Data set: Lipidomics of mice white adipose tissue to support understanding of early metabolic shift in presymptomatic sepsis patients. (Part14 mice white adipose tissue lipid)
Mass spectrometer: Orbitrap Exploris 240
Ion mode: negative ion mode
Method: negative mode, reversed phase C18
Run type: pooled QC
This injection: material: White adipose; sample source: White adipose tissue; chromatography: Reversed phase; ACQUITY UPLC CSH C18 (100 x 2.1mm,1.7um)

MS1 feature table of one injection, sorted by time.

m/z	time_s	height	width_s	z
1249.307	880	1.3e6	3	1
877.214	880	1.1e6	5	1
952.233	880	1.1e6	5	1
1101.272	880	1.1e6	5	1
951.233	880	1.0e6	5	-
1099.273	880	8.8e5	5	1
299.044	880	8.6e5	5	-
1247.307	880	8.3e5	4	1
1025.253	880	7.3e5	4	-
1469.612	880	7.2e5	3	2
1470.564	880	6.3e5	3	1
206.997	880	4.3e5	3	-
1495.360	880	3.8e5	4	1
1482.344	880	3.3e5	3	1
202.079	880	3.6e6	5	1
203.087	880	1.4e6	4	-
378.918	880	7.6e5	10	-
1474.120	880	4.4e5	4	1
1313.181	881	8.2e5	4	1
1381.222	881	7.5e5	31	1
446.905	881	4.4e5	5	-
203.074	881	4.3e5	4	-
790.145	882	3.3e5	7	1
916.701	883	5.7e5	5	1
1375.245	884	4.5e5	8	1
1451.261	884	4.0e5	7	1
1286.194	884	6.8e5	10	-
1499.159	884	6.5e5	15	-
1435.211	884	6.2e5	7	1
1434.211	885	4.3e5	8	-
206.973	886	5.4e5	12	-
1174.290	888	1.3e6	4	1
1173.289	888	1.1e6	5	-
1225.226	888	9.9e5	7	1
1223.227	888	6.2e5	7	1
1279.300	888	5.0e5	4	1
567.088	888	4.2e5	4	1
1277.301	888	3.6e5	4	1
1416.227	889	8.5e5	3	1
1301.245	889	7.9e5	8	1
1426.248	889	6.4e5	3	1
1296.224	889	6.1e5	6	-
1415.230	889	5.7e5	3	-
1287.193	889	5.3e5	10	1
1406.195	889	4.7e5	3	1
875.144	890	1.2e6	6	1
803.105	890	8.9e5	7	-
1285.193	890	7.9e5	10	-
804.105	890	7.3e5	5	1
789.145	890	4.9e5	4	1
1424.250	890	4.0e5	3	1
1405.325	890	3.9e5	3	1
894.155	890	3.7e5	8	-
895.154	890	3.5e5	8	-
339.199	890	3.4e5	33	-
1086.129	890	2.0e6	6	1
1085.128	890	1.8e6	6	-
1175.179	890	1.3e6	6	-
1179.177	890	6.1e5	6	1
995.076	890	4.0e5	6	1
1030.158	890	3.3e5	4	-
1439.192	891	1.0e6	22	1
1490.282	891	7.3e5	17	1
1455.318	891	5.9e5	4	1
1488.285	891	7.7e5	13	-
240.059	892	1.1e6	5	1
241.056	892	9.7e5	4	-
298.047	892	9.3e5	4	-
299.043	892	6.4e5	4	1
1321.328	892	4.9e5	5	1
1247.307	893	9.6e5	4	1
951.233	893	8.8e5	5	1
1025.252	893	8.5e5	5	1
694.635	893	1.5e6	4	1
1489.283	893	9.2e5	15	-
1441.191	894	1.6e6	22	1
1454.261	896	3.7e5	9	1
1451.262	897	3.3e5	8	1
461.116	897	8.6e5	6	1
1225.226	897	5.4e5	5	1
1301.245	897	4.5e5	5	1
1224.228	897	4.0e5	5	-
1165.260	897	3.4e5	4	1
1223.228	897	3.3e5	5	-
1379.226	898	3.8e5	45	-
1383.215	899	3.7e5	13	1
1248.310	901	6.8e5	6	1
1247.309	901	4.9e5	6	-
1117.211	901	4.9e5	3	-
743.139	903	2.7e6	9	1
1487.289	903	5.8e5	11	-
1101.271	903	5.6e5	6	1
965.194	903	5.4e5	17	1
224.027	904	3.3e6	4	1
297.047	904	2.6e6	4	-
225.025	904	2.4e6	4	-
1277.301	904	9.6e5	7	1
240.059	904	7.8e5	4	-
241.056	904	6.2e5	4	-
1025.253	904	6.1e5	4	1
1321.329	904	5.9e5	5	1
298.047	904	5.6e5	4	-
1099.273	904	5.1e5	6	1
299.043	904	4.4e5	3	-
1395.353	904	3.8e5	6	1
1447.965	913	1.4e6	5	1
1469.946	913	3.7e5	4	1
1427.320	913	3.5e5	10	1
313.078	915	2.6e6	5	1
224.027	915	2.1e6	4	1
297.047	915	1.6e6	4	-
225.025	915	1.6e6	4	-
1025.162	915	7.4e5	5	1
240.059	915	4.9e5	4	-
241.056	915	4.1e5	5	-
1099.271	915	4.1e5	5	-
1101.270	915	4.0e5	5	-
298.047	915	3.3e5	4	-
224.027	925	1.3e6	4	1
297.047	925	9.8e5	4	-
225.025	925	9.3e5	4	-
314.078	925	3.9e5	5	-
240.059	925	3.4e5	5	-
1449.980	927	5.9e5	5	1
224.027	934	7.2e5	4	1
297.047	934	6.8e5	4	-
225.025	934	5.2e5	4	-
223.028	943	3.2e6	4	-
297.047	943	4.4e5	5	-
224.027	943	4.1e5	4	1
225.025	943	3.3e5	4	-
223.028	951	2.1e6	5	-
306.919	1259	3.5e5	194	-
235.926	1260	1.2e6	9	1
371.901	1260	5.3e5	8	-
439.888	1260	3.9e5	20	-
248.960	1261	2.0e6	9	1
384.935	1261	1.1e6	7	1
226.966	1261	9.1e5	11	1
656.884	1261	6.9e5	5	1
430.928	1261	4.1e5	7	1
792.859	1261	3.5e5	6	1
316.948	1262	1.8e6	7	1
588.897	1262	1.2e6	5	1
362.941	1262	1.2e6	7	1
452.922	1262	1.2e6	7	1
520.910	1262	1.1e6	6	1
202.079	1262	1.0e6	7	1
294.953	1262	7.7e5	9	1
724.872	1262	6.3e5	5	1
650.867	1262	5.5e5	5	1
582.880	1262	5.2e5	7	1
718.854	1262	4.5e5	5	1
604.871	1262	4.5e5	5	-
446.905	1262	4.3e5	10	-
203.087	1262	4.1e5	8	-
566.903	1262	4.0e5	6	1
672.859	1262	3.7e5	5	-
536.884	1262	3.6e5	7	-
378.918	1263	6.5e5	11	-
514.893	1263	5.4e5	9	-
498.915	1263	3.5e5	7	-
786.841	1263	3.5e5	5	1
310.931	1263	3.6e5	17	-
249.978	1264	1.0e6	65	1
420.841	1264	3.6e5	5	-
242.943	1269	5.5e5	27	-
